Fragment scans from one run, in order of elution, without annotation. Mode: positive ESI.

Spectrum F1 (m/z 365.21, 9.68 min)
147.0419 (9.73)
187.1467 (13.61)
231.0880 (28.39)
232.0969 (6.59)
281.1475 (51.51)
282.1268 (9.62)
305.2022 (6.11)
309.1294 (8.18)
319.0616 (13.93)
320.1957 (14.79)
321.1429 (57.13)
322.1823 (8.70)
329.1335 (14.84)
333.0959 (5.04)
337.1916 (5.99)
346.2093 (23.90)
347.0968 (100.00)
348.0765 (85.45)

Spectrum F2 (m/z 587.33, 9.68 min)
456.1539 (100.00)
472.2004 (4.09)
489.0128 (3.04)
525.2686 (4.70)
526.1936 (3.47)
543.2436 (8.69)
544.3156 (3.10)
551.1661 (7.99)
568.7133 (25.56)
569.3133 (28.98)
570.1773 (26.29)
578.0721 (3.04)
578.6097 (3.09)

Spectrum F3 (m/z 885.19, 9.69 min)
492.9775 (6.78)
584.1166 (6.26)
595.5369 (13.16)
658.4025 (8.87)
766.6448 (7.21)
804.9446 (10.96)
822.7849 (7.03)
823.4676 (6.72)
840.3904 (25.77)
841.1348 (9.05)
847.0106 (13.91)
848.4648 (14.15)
854.3303 (22.03)
855.1417 (7.49)
863.5320 (6.35)
866.1808 (100.00)
866.8207 (52.03)
867.4423 (60.17)

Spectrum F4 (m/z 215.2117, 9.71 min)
71.9607 (3.66)
196.9932 (26.51)
198.1815 (100.00)

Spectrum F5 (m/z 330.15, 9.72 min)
174.0322 (3.24)
215.9810 (3.30)
244.0795 (4.44)
267.1201 (3.41)
268.1134 (7.59)
270.0648 (15.15)
271.1967 (3.94)
272.1930 (3.14)
284.0709 (16.89)
285.2160 (6.06)
286.1647 (10.58)
294.1691 (17.76)
295.0962 (3.55)
298.0401 (5.34)
302.2099 (7.93)
312.1304 (100.00)
313.0082 (31.88)
330.1482 (82.67)

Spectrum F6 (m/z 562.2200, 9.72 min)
417.2488 (4.61)
488.3191 (4.75)
499.2751 (12.19)
500.2139 (11.47)
509.1182 (4.15)
516.0201 (4.19)
517.3616 (14.77)
518.2036 (11.72)
519.0844 (7.57)
525.3896 (8.15)
526.2553 (16.43)
527.1583 (7.62)
530.2564 (4.42)
533.3027 (4.11)
543.2546 (41.63)
544.1856 (100.00)
545.1114 (39.75)
552.8340 (12.10)

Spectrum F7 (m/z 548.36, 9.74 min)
176.9880 (4.54)
221.0231 (3.54)
309.1187 (3.42)
415.2249 (4.52)
459.0967 (4.50)
485.2693 (3.94)
503.2212 (100.00)
504.2877 (4.43)
512.1985 (4.17)
513.1023 (5.96)
530.1811 (31.62)
531.2070 (16.66)
538.8616 (4.16)

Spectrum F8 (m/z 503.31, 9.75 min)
175.1373 (7.16)
177.0445 (42.33)
221.1538 (15.03)
265.0214 (15.71)
309.0791 (19.45)
327.1208 (7.26)
353.0340 (14.75)
371.2423 (11.04)
396.9409 (15.62)
415.2176 (34.91)
441.1568 (13.44)
445.7904 (4.93)
459.0826 (58.30)
467.0751 (13.27)
467.9822 (6.06)
485.0895 (100.00)
486.0878 (28.78)
493.9261 (18.74)

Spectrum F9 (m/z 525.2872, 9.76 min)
295.2376 (3.27)
445.0629 (4.29)
462.1963 (3.39)
463.3433 (7.93)
464.2357 (10.79)
465.6646 (4.93)
467.5179 (6.77)
479.2371 (6.97)
480.2228 (7.52)
481.1287 (13.65)
488.1519 (5.37)
489.0108 (16.02)
490.4347 (14.35)
494.4358 (6.06)
506.2071 (15.34)
507.1008 (100.00)
508.1929 (27.30)
515.5062 (11.03)

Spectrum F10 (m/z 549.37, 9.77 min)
221.0330 (3.37)
459.1256 (3.72)
503.2403 (100.00)
504.1919 (39.48)
531.0931 (12.26)
532.2084 (5.15)

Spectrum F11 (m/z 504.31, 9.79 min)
177.0189 (12.04)
178.0238 (7.04)
220.9058 (4.16)
265.1700 (5.63)
308.9447 (6.12)
309.7863 (4.21)
354.1140 (3.73)
416.2866 (10.82)
442.2429 (4.39)
458.1438 (4.06)
459.0953 (10.82)
460.2649 (21.74)
468.1622 (10.42)
469.1245 (9.00)
486.1060 (100.00)
487.0765 (28.91)
492.2180 (5.10)
494.8397 (6.41)

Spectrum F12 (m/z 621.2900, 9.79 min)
245.2091 (6.11)
259.2775 (17.08)
304.1886 (8.37)
305.1184 (9.05)
408.2865 (4.79)
426.1967 (33.35)
500.1495 (6.45)
559.1488 (6.17)
566.7047 (5.38)
575.9843 (5.38)
577.1852 (14.56)
585.2074 (12.19)
586.2000 (8.75)
602.1635 (5.14)
603.1879 (100.00)
604.2366 (33.94)
611.6935 (4.75)
612.4137 (5.90)

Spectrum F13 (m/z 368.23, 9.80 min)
172.9960 (6.15)
195.0184 (5.51)
291.1944 (3.11)
305.1534 (47.09)
306.0409 (3.31)
308.2585 (6.23)
322.2192 (27.44)
323.0320 (100.00)
324.1082 (10.35)
332.1305 (12.01)
332.9902 (4.21)
336.2343 (3.88)
349.1961 (6.15)
350.1457 (60.99)
351.0894 (22.96)
358.9853 (4.01)

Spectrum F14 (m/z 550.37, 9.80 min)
287.0313 (3.23)
310.1711 (4.89)
355.2153 (3.62)
460.2835 (4.17)
461.2067 (4.40)
470.2672 (3.73)
488.2311 (4.06)
503.2437 (12.85)
504.2628 (100.00)
505.1841 (39.65)
506.2797 (13.22)
507.1650 (6.13)
514.3236 (14.10)
515.2966 (8.87)
531.2633 (5.45)
532.1712 (53.96)
533.1257 (34.03)
541.7924 (3.63)

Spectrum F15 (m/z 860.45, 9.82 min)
325.0540 (19.89)
471.3349 (24.48)
600.4083 (18.65)
601.1049 (10.71)
618.3193 (88.77)
714.4510 (15.44)
747.3034 (9.48)
776.3500 (8.31)
780.1790 (13.29)
807.0839 (7.06)
814.2509 (6.95)
816.1539 (12.37)
819.8805 (7.71)
824.1695 (19.27)
827.9703 (13.40)
832.7051 (8.32)
838.2504 (7.98)
842.2562 (100.00)

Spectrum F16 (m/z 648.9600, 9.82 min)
515.1561 (5.41)
577.2106 (6.71)
586.4937 (7.91)
594.3190 (6.63)
602.1768 (12.48)
603.1845 (5.78)
604.1912 (22.08)
605.2385 (33.89)
612.2507 (9.12)
613.0704 (20.92)
617.1226 (10.03)
617.7613 (7.56)
629.5525 (6.10)
630.2112 (100.00)
631.2505 (94.14)
632.1752 (14.82)
639.3682 (9.95)
640.8974 (5.39)

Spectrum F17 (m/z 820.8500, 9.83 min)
593.3309 (5.70)
636.1275 (4.70)
654.4215 (4.67)
688.1343 (4.82)
744.0852 (6.26)
748.0192 (7.49)
756.4231 (4.97)
758.2045 (16.88)
759.0148 (7.59)
761.1780 (7.32)
775.1304 (7.85)
776.3655 (6.16)
777.2166 (8.17)
780.3861 (5.09)
783.9762 (9.62)
784.6400 (7.26)
802.2374 (100.00)
803.1328 (48.80)

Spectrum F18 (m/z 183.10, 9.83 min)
94.9932 (4.02)
122.9939 (10.77)
137.1116 (5.27)
139.9724 (32.30)
140.9848 (6.97)
141.8587 (13.37)
147.0228 (4.21)
152.9948 (19.76)
154.9695 (5.79)
164.9752 (100.00)

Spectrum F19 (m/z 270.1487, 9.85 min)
131.0585 (4.05)
134.0027 (6.14)
158.1018 (5.71)
170.0496 (100.00)
171.0051 (3.63)
172.1068 (3.66)
184.0645 (14.12)
196.0426 (8.21)
198.1439 (6.09)
202.0505 (13.97)
208.1534 (8.27)
210.1200 (27.33)
224.1295 (49.76)
226.1814 (22.02)
234.1192 (52.60)
242.1354 (12.52)
252.1137 (99.45)
253.0289 (5.50)

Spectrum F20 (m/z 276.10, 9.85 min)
175.0252 (5.13)
202.0199 (4.33)
206.0866 (4.12)
214.1243 (5.00)
215.2669 (4.40)
216.1191 (4.75)
219.1316 (4.09)
220.1459 (5.36)
230.0839 (11.89)
231.0187 (7.41)
232.2141 (13.15)
233.0786 (5.61)
234.1180 (6.73)
244.1871 (4.23)
248.1993 (9.20)
257.0856 (8.09)
258.0509 (100.00)
258.7853 (14.06)

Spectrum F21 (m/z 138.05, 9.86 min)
66.9207 (7.86)
94.0092 (8.43)
94.9092 (15.85)
95.9166 (87.78)
97.8999 (6.61)
109.8834 (53.15)
110.9626 (3.86)
119.9415 (100.00)
121.0751 (20.64)
122.8904 (8.56)

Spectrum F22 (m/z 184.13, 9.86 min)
113.8867 (24.33)
123.8789 (3.69)
125.9336 (100.00)
137.9890 (5.18)
141.1248 (5.03)
141.9780 (9.85)
156.1189 (4.45)
166.0091 (25.81)

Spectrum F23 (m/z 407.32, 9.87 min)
293.1270 (3.27)
333.1387 (4.71)
334.1368 (3.48)
343.1171 (5.11)
345.2051 (4.66)
347.1695 (17.08)
353.2029 (3.51)
361.1535 (16.04)
362.2236 (9.42)
363.2086 (12.71)
364.1580 (6.25)
371.1740 (9.61)
372.1227 (5.30)
379.1891 (4.40)
389.1337 (100.00)
390.1093 (32.32)
398.4349 (8.78)

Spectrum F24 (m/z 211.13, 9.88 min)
108.8932 (3.19)
110.9305 (3.49)
123.1029 (3.37)
150.9668 (16.17)
153.1127 (4.71)
165.0571 (17.55)
167.0284 (3.50)
168.0936 (4.76)
169.0122 (17.24)
175.0957 (5.96)
183.0720 (15.37)
193.0433 (100.00)
194.0305 (10.61)
196.0827 (3.43)

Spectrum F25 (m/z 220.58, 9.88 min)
146.9907 (5.03)
148.1161 (24.41)
148.9689 (4.04)
159.9708 (3.90)
160.9554 (7.17)
173.9913 (36.91)
175.0636 (10.77)
176.1153 (8.52)
176.9344 (3.67)
178.0300 (14.33)
179.0355 (4.32)
191.1642 (4.99)
191.9013 (10.54)
193.1171 (6.45)
201.9721 (100.00)
203.0769 (48.80)
204.0379 (5.29)

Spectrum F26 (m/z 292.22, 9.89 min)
178.1608 (9.78)
206.0768 (3.24)
230.1990 (4.80)
232.1223 (5.11)
246.0648 (11.14)
247.1004 (13.87)
248.1233 (13.83)
249.0556 (6.36)
256.1185 (4.81)
257.1596 (3.78)
260.2083 (5.83)
264.0830 (9.14)
274.0192 (100.00)
275.1646 (21.15)
276.2315 (3.05)

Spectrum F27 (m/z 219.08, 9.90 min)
146.9542 (100.00)
201.0294 (25.76)

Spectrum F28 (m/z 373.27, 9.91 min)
138.0380 (8.01)
156.0136 (9.61)
188.1173 (100.00)
327.1489 (3.28)
328.2149 (3.52)
329.1818 (3.82)
354.1629 (4.35)
355.0793 (30.25)
356.2391 (12.42)

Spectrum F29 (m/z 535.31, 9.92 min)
393.2763 (3.08)
455.3981 (3.47)
456.4096 (3.40)
471.1812 (3.87)
474.1718 (4.61)
476.1813 (3.33)
489.1223 (7.90)
489.9809 (3.19)
491.3335 (12.84)
492.2878 (4.83)
498.9864 (7.24)
500.0922 (10.58)
503.0341 (4.71)
507.1582 (3.12)
517.1722 (100.00)
518.1267 (66.89)
526.0479 (5.40)

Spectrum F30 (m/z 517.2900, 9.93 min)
177.0056 (4.46)
309.1863 (4.62)
400.3333 (4.15)
445.1645 (3.92)
453.2224 (5.63)
455.1075 (5.71)
471.1379 (13.46)
472.1754 (7.79)
473.3053 (12.92)
474.2589 (4.93)
480.1801 (6.02)
481.1247 (14.03)
482.0193 (4.48)
485.5035 (4.14)
494.7401 (5.54)
498.1010 (6.43)
499.1192 (100.00)
500.1053 (25.17)

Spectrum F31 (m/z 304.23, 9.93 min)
140.0702 (5.83)
204.1165 (66.70)
205.0897 (33.69)
240.1658 (4.94)
241.1480 (4.46)
244.1642 (9.82)
245.1607 (8.91)
258.1241 (14.38)
259.0215 (12.13)
260.2657 (9.95)
261.1917 (5.89)
262.1801 (7.65)
267.7834 (6.02)
268.2890 (5.23)
268.9663 (6.87)
276.1615 (6.43)
286.0277 (100.00)
287.0958 (39.18)

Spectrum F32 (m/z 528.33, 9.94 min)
351.1722 (4.00)
456.0604 (3.40)
466.2631 (5.51)
467.1927 (7.82)
474.3582 (5.57)
482.3342 (7.74)
483.0927 (5.40)
484.2141 (23.44)
485.2751 (6.59)
491.6827 (6.05)
492.2379 (17.92)
493.0335 (12.78)
500.1961 (4.87)
501.0314 (3.59)
509.6087 (5.61)
510.2148 (100.00)
511.0924 (31.03)
519.1860 (8.67)

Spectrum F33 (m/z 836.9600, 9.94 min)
474.0692 (7.49)
557.3571 (8.92)
635.2101 (6.47)
663.2131 (6.45)
703.8456 (8.75)
744.3056 (6.58)
748.2844 (8.47)
763.9644 (9.86)
773.3477 (12.76)
774.4272 (13.57)
787.4645 (10.17)
792.3456 (15.92)
793.3232 (11.22)
799.9081 (11.24)
800.4788 (6.74)
801.1851 (9.17)
818.1897 (100.00)
819.1385 (84.91)

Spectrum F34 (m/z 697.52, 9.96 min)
337.2397 (5.66)
343.3246 (22.06)
435.3363 (15.31)
453.2389 (30.62)
471.3406 (21.39)
569.5695 (12.29)
581.1069 (6.45)
615.9112 (7.34)
635.2673 (11.43)
651.2548 (5.99)
652.7119 (5.59)
653.2382 (7.36)
661.2078 (24.04)
662.1279 (7.24)
679.0285 (100.00)
679.6256 (67.19)
680.4077 (40.33)
688.1063 (11.50)

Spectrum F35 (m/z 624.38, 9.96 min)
395.0880 (5.04)
526.2614 (6.48)
553.2429 (6.53)
560.2537 (6.46)
562.0758 (9.37)
570.9892 (56.25)
577.9682 (11.35)
579.0723 (8.18)
580.2877 (18.59)
581.2730 (10.58)
588.2992 (11.82)
589.1415 (5.51)
591.7926 (4.61)
606.1752 (100.00)
607.0887 (33.62)
608.2336 (6.97)
614.7239 (7.23)
615.6978 (5.95)

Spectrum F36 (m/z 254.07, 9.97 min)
88.0338 (7.82)
102.0867 (6.87)
115.9397 (5.78)
129.9743 (4.56)
148.0353 (13.85)
161.9764 (11.68)
169.9908 (5.54)
179.9647 (18.92)
194.1024 (6.13)
207.0635 (8.23)
208.1271 (11.86)
209.0117 (10.93)
210.0195 (9.56)
212.1185 (6.27)
225.9963 (4.96)
235.1037 (30.64)
236.0636 (100.00)
237.0914 (5.71)

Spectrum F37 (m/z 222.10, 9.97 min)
87.9246 (7.68)
102.0439 (4.82)
115.8915 (9.22)
129.9569 (16.75)
144.0927 (4.30)
147.9920 (37.33)
162.1618 (5.04)
176.0343 (7.90)
177.0807 (3.15)
178.1296 (8.60)
179.9955 (7.70)
193.9593 (6.32)
203.0592 (9.16)
204.0520 (100.00)
205.0235 (7.17)

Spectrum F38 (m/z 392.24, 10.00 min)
259.0683 (19.41)
304.2154 (3.94)
318.1830 (4.56)
328.1839 (3.75)
332.1328 (11.82)
334.1731 (98.78)
346.1403 (19.12)
347.1534 (9.31)
348.0967 (15.97)
349.1523 (5.08)
356.0791 (12.79)
357.1323 (3.75)
360.1084 (6.87)
364.1108 (7.31)
374.1012 (100.00)
375.0923 (23.10)
383.0558 (4.90)
392.2368 (11.14)

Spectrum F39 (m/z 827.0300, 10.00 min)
503.3172 (10.11)
624.4706 (9.62)
651.4164 (8.22)
657.0638 (8.02)
746.2238 (11.25)
753.4785 (7.51)
754.0489 (8.20)
764.8105 (8.17)
781.3046 (7.86)
782.2697 (15.19)
787.3444 (10.83)
790.4382 (12.83)
798.1086 (8.18)
799.0921 (7.62)
801.7254 (7.82)
808.1666 (98.00)
809.1038 (100.00)
817.4031 (26.15)

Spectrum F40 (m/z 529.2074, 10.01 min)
321.1126 (76.56)
338.1008 (100.00)
466.1383 (6.73)
483.0749 (9.95)
484.1469 (52.39)
494.0523 (3.63)
495.1061 (4.95)
501.1914 (96.73)
510.2016 (6.00)
511.1844 (18.87)
512.0977 (65.92)

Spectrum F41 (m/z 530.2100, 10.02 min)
321.1723 (64.50)
322.0566 (23.45)
338.0639 (100.00)
339.0960 (28.44)
466.0872 (6.69)
467.1668 (4.69)
483.1013 (8.94)
484.1320 (42.75)
485.1143 (20.85)
494.0170 (4.52)
495.1125 (6.12)
501.1543 (85.94)
502.1902 (40.58)
511.1477 (7.98)
512.0945 (69.73)
513.0964 (30.96)

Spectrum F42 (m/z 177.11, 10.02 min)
86.9066 (100.00)
117.1033 (4.71)
131.0698 (3.11)
135.1328 (5.34)
149.0145 (17.30)
159.0348 (15.61)
162.0485 (3.56)

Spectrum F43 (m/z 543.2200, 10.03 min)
335.1021 (16.35)
352.1531 (41.26)
427.2029 (8.80)
455.0999 (4.71)
480.2703 (10.27)
481.2852 (4.56)
483.0754 (4.45)
497.2176 (12.73)
498.2574 (24.55)
499.2732 (11.77)
507.0894 (14.31)
511.6702 (5.13)
515.3004 (10.78)
516.2284 (4.75)
524.3516 (28.20)
525.1880 (100.00)
526.1662 (37.01)
534.5598 (5.15)

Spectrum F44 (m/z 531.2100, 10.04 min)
321.1382 (29.10)
322.0703 (53.47)
323.1187 (12.03)
338.0909 (38.31)
339.0572 (77.69)
340.1046 (16.19)
467.1508 (5.74)
484.1367 (11.04)
485.1409 (55.03)
486.1771 (20.84)
494.9716 (6.08)
496.0599 (7.17)
501.2569 (4.63)
502.1827 (100.00)
503.1943 (29.98)
512.1920 (14.49)
513.1293 (76.03)
514.1252 (22.34)

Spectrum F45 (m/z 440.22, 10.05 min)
176.0733 (10.35)
178.0833 (10.04)
220.1598 (43.92)
248.0893 (6.25)
262.0338 (5.76)
263.2003 (7.34)
276.2166 (6.44)
334.1919 (28.34)
342.3314 (6.28)
378.2210 (100.00)
379.2462 (21.39)
396.1889 (9.71)
410.2065 (56.30)
411.3317 (14.51)
422.1596 (42.92)
423.1882 (14.60)
430.9628 (5.87)
440.2265 (7.96)

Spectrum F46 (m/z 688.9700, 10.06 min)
350.2570 (6.05)
574.2622 (8.45)
598.2932 (9.42)
601.1807 (8.75)
609.3293 (7.40)
615.6376 (7.49)
617.1063 (8.64)
627.3320 (8.40)
642.1611 (9.17)
644.3373 (10.22)
645.3298 (13.81)
651.9405 (18.23)
653.1870 (15.22)
658.3113 (8.65)
669.9839 (77.29)
670.5604 (58.06)
671.2343 (100.00)
679.4419 (15.56)

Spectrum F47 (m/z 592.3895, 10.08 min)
177.0045 (3.31)
264.9460 (3.52)
353.1349 (3.64)
459.0798 (3.11)
503.2939 (4.46)
529.1057 (3.06)
547.2403 (100.00)
548.1080 (3.95)
574.1868 (23.34)
575.0920 (13.88)
583.0917 (3.63)

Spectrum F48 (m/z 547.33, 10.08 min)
174.9978 (4.65)
176.9429 (15.11)
220.9943 (14.15)
265.1752 (14.55)
283.1211 (4.77)
308.9983 (14.25)
353.0912 (8.03)
397.3124 (9.29)
415.2343 (8.15)
459.1554 (13.23)
485.0862 (11.52)
502.1441 (4.83)
503.1873 (25.02)
511.0956 (10.05)
514.8834 (5.99)
529.1389 (100.00)
530.1005 (35.79)
538.0091 (12.24)

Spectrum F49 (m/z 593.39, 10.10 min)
221.1606 (4.73)
264.9900 (4.14)
309.2282 (3.47)
459.1380 (3.22)
460.2447 (3.23)
503.2116 (4.79)
504.1610 (3.57)
547.1733 (100.00)
548.1668 (62.26)
549.2441 (8.04)
575.1956 (22.88)
576.1806 (14.15)

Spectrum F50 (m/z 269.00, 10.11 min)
94.9591 (3.59)
123.0185 (9.66)
141.0023 (100.00)
180.1979 (5.13)
222.1270 (3.21)
223.0763 (5.16)
225.0295 (3.66)
241.0203 (3.44)
250.1120 (12.73)
251.0027 (36.21)

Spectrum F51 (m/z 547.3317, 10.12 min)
177.0289 (23.30)
221.1212 (20.61)
265.0710 (16.46)
309.0660 (18.95)
353.0522 (16.49)
371.0587 (8.18)
441.1649 (10.19)
459.1597 (18.69)
460.2603 (10.30)
486.2058 (9.53)
503.1543 (24.13)
504.0419 (18.31)
512.1626 (10.87)
513.1810 (9.50)
529.2720 (15.10)
530.1586 (100.00)
531.1624 (54.83)
538.9213 (9.05)

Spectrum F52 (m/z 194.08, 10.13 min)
95.0465 (3.89)
110.0087 (4.21)
124.1537 (3.76)
134.1566 (3.31)
135.0274 (5.88)
137.9559 (7.49)
148.0139 (20.32)
149.1080 (6.92)
149.9778 (7.55)
151.9035 (15.78)
152.9683 (18.13)
166.0858 (13.84)
175.9671 (100.00)
177.0646 (27.05)
179.0272 (4.29)

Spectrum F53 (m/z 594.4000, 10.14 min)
352.6556 (4.81)
372.0755 (4.60)
419.1233 (5.36)
451.0394 (4.29)
532.2233 (7.70)
533.3400 (4.63)
540.0627 (4.53)
541.3080 (5.73)
547.1359 (4.98)
548.2292 (51.61)
549.2124 (52.00)
550.2239 (19.17)
551.2880 (6.43)
558.2224 (20.09)
559.2615 (9.36)
576.0919 (100.00)
577.0541 (55.52)
585.4041 (8.16)

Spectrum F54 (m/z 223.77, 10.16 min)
122.9171 (6.52)
129.9968 (6.08)
149.1672 (6.32)
150.0595 (6.76)
163.0273 (39.84)
164.0792 (13.70)
164.9952 (13.72)
177.0702 (19.14)
177.9713 (18.10)
178.9937 (7.52)
181.0529 (16.65)
181.9840 (19.63)
191.0209 (13.51)
195.0109 (10.59)
195.9801 (15.41)
205.0703 (100.00)
206.0284 (77.54)
207.0218 (11.56)

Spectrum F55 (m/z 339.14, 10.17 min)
275.0990 (3.21)
277.0490 (8.95)
278.7937 (7.74)
280.2453 (3.03)
285.0141 (3.63)
292.9752 (15.03)
293.9771 (8.81)
295.2525 (12.17)
302.9616 (12.34)
307.0712 (5.86)
320.1182 (11.95)
321.1014 (100.00)
322.1369 (18.88)

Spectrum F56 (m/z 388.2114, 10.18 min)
159.0713 (17.22)
181.0527 (12.32)
183.2100 (13.05)
190.1490 (27.15)
207.1563 (11.21)
225.1121 (8.04)
258.0894 (50.39)
271.0332 (63.57)
324.2400 (8.88)
326.1193 (11.28)
328.2708 (9.75)
342.1522 (16.58)
344.1845 (100.00)
346.1580 (11.33)
352.1557 (10.60)
360.2625 (14.34)
370.1303 (79.69)
371.2272 (19.26)

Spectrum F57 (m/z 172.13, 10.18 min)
83.8947 (4.19)
97.9347 (6.05)
112.0426 (3.21)
126.0402 (3.29)
129.9843 (8.40)
130.9913 (3.34)
139.9582 (3.75)
143.8913 (4.36)
153.9833 (24.10)
154.9998 (100.00)

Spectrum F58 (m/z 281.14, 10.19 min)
130.0259 (11.78)
183.1659 (3.74)
200.9233 (4.33)
207.0645 (3.66)
217.1166 (5.11)
219.1223 (6.58)
234.2033 (5.10)
235.0682 (17.99)
236.1002 (4.75)
237.1276 (5.41)
238.1728 (4.55)
239.0833 (5.86)
245.2083 (14.09)
253.0845 (9.80)
262.1436 (21.18)
263.0124 (100.00)
264.0329 (12.20)
271.8908 (4.81)

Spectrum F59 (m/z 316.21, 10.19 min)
137.9262 (5.08)
174.0360 (66.60)
204.0911 (3.49)
228.0264 (3.57)
230.1590 (3.83)
243.2815 (3.38)
254.0979 (3.66)
255.2624 (3.20)
256.1816 (4.50)
263.1041 (3.80)
270.1898 (9.83)
271.1009 (7.48)
272.1243 (14.45)
273.2390 (3.25)
280.2207 (8.61)
281.0435 (6.73)
298.1644 (100.00)
299.0520 (25.22)

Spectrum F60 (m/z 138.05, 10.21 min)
81.8776 (5.50)
94.9421 (4.22)
95.8728 (57.91)
96.9346 (24.65)
108.9870 (9.08)
109.9016 (34.35)
119.9213 (100.00)
120.9315 (10.44)

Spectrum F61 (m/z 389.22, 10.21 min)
208.1928 (4.06)
258.9838 (10.11)
272.0304 (8.00)
297.0054 (5.02)
307.2610 (4.21)
327.2381 (5.90)
329.0117 (5.86)
343.1916 (14.37)
344.0848 (6.22)
345.1475 (38.92)
347.2756 (6.09)
353.2737 (11.38)
357.1873 (4.80)
361.2313 (7.84)
366.8109 (4.26)
371.1406 (100.00)
372.1278 (14.06)
380.1866 (5.21)

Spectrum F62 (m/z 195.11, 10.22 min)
88.9039 (3.85)
123.0820 (3.80)
133.0256 (7.90)
134.9434 (8.72)
137.0821 (3.29)
137.9323 (6.44)
139.1450 (3.93)
148.8987 (11.94)
151.0291 (5.26)
152.9429 (16.88)
153.8854 (5.74)
167.0381 (7.93)
176.9069 (78.96)
178.0345 (100.00)

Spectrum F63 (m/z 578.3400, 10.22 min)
517.1860 (5.99)
534.3911 (9.34)
535.1660 (3.92)
542.1026 (7.23)
542.9595 (12.90)
551.2926 (3.25)
559.4930 (3.72)
560.1208 (41.19)
561.1777 (100.00)

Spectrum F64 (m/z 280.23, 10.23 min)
109.0325 (4.94)
130.0531 (100.00)
151.0054 (32.50)
220.0894 (4.09)
234.2383 (9.12)
235.1599 (3.27)
236.1596 (3.37)
251.9946 (3.72)
262.0870 (59.72)
263.0810 (7.91)

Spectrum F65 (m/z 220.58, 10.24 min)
136.9604 (5.26)
148.1216 (5.56)
149.1081 (3.85)
150.0905 (6.70)
150.9604 (5.80)
160.8806 (8.56)
174.0623 (13.07)
174.9829 (19.96)
175.9605 (18.49)
176.9956 (10.37)
177.9737 (14.03)
179.1414 (11.40)
184.0236 (3.63)
192.0165 (16.91)
193.0234 (10.18)
201.9566 (80.86)
203.0221 (100.00)
204.0765 (7.74)

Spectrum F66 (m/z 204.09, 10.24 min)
125.9375 (48.95)
138.0502 (5.10)
144.0335 (5.63)
157.9267 (5.58)
160.0468 (3.27)
162.0789 (4.21)
167.9290 (26.71)
171.9464 (3.41)
176.0716 (13.20)
185.9778 (100.00)
186.9416 (10.16)

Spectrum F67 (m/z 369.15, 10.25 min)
294.2923 (4.60)
304.1837 (5.77)
306.2570 (5.58)
307.1610 (8.86)
308.1772 (4.06)
309.2100 (7.20)
315.0931 (4.51)
322.1385 (5.38)
323.0513 (16.54)
324.0566 (8.98)
325.0802 (11.74)
326.1008 (6.13)
332.1180 (7.09)
333.0897 (27.71)
350.1242 (47.95)
351.0350 (100.00)
352.0569 (21.67)
360.1537 (6.28)

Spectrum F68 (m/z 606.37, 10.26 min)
278.9961 (5.98)
526.0669 (15.50)
544.3163 (10.52)
545.2015 (5.89)
552.1700 (5.90)
553.3909 (5.34)
559.5806 (7.21)
561.0971 (56.10)
562.2294 (38.21)
563.1436 (9.74)
570.1783 (9.33)
571.0125 (9.91)
584.5604 (7.48)
588.0820 (100.00)
588.9785 (27.56)
589.5139 (13.64)
596.5985 (5.37)
597.1888 (5.40)

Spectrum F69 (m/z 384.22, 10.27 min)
216.0798 (4.71)
337.9554 (6.93)
339.1474 (5.33)
340.0224 (7.32)
348.0550 (6.61)
349.1064 (15.73)
366.1667 (50.05)
367.0294 (100.00)
374.7477 (4.34)

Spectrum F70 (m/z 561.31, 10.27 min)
234.9935 (6.08)
479.2798 (6.70)
481.1561 (6.43)
497.0501 (5.62)
498.9149 (14.44)
500.2204 (4.88)
515.0580 (10.21)
516.1318 (13.43)
517.2047 (11.60)
518.0892 (6.76)
524.9966 (16.86)
526.1573 (8.37)
529.3784 (8.58)
542.3090 (18.86)
543.2014 (100.00)
544.2693 (36.89)
551.5819 (8.55)
552.3866 (17.04)

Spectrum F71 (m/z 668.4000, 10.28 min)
368.0874 (5.24)
524.2719 (5.37)
568.2794 (5.02)
589.2495 (6.02)
606.4828 (6.52)
615.1696 (22.39)
624.1306 (20.20)
625.0995 (5.20)
632.1949 (13.84)
633.0156 (11.35)
636.4421 (12.52)
640.2581 (4.87)
647.0625 (8.09)
650.0961 (100.00)
650.6037 (13.54)
651.2704 (28.83)
658.6060 (4.64)
659.5995 (10.52)

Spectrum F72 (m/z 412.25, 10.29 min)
173.1398 (18.10)
239.1270 (16.05)
261.1454 (3.41)
334.9221 (3.08)
349.1020 (98.44)
352.1709 (3.21)
354.2928 (3.13)
366.0970 (8.18)
367.1074 (100.00)
368.1380 (14.44)
369.1747 (6.10)
376.1159 (19.35)
376.9951 (8.81)
384.0054 (3.03)
394.1917 (80.71)
395.0068 (45.34)
403.2915 (12.62)

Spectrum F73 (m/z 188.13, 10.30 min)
60.0037 (4.04)
116.9147 (3.93)
125.8875 (15.47)
127.9408 (7.53)
142.0351 (11.57)
145.8874 (11.72)
155.9505 (3.53)
159.9743 (18.24)
169.9834 (70.02)
170.9421 (100.00)
172.9875 (67.68)

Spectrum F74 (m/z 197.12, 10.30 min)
106.9716 (11.80)
109.0001 (20.19)
124.9139 (3.32)
134.9608 (7.18)
137.1046 (8.94)
139.1091 (3.57)
141.1387 (3.64)
151.1157 (17.61)
151.9311 (5.29)
155.1092 (14.70)
161.0785 (8.31)
169.1551 (27.76)
178.9882 (100.00)
180.1011 (12.24)
182.1633 (3.48)

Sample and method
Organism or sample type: Spheciospongia vesparium
MS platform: 7T LTQ FT Ultra, Thermo Fisher Scientific
Material: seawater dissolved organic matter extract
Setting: near-shore hard bottom reef
Treatment: exhalent seawater
Method: reverse phase LC, positive ESI, FT-ICR
Title: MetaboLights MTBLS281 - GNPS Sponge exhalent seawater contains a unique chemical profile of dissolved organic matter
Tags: Coral reef sea water
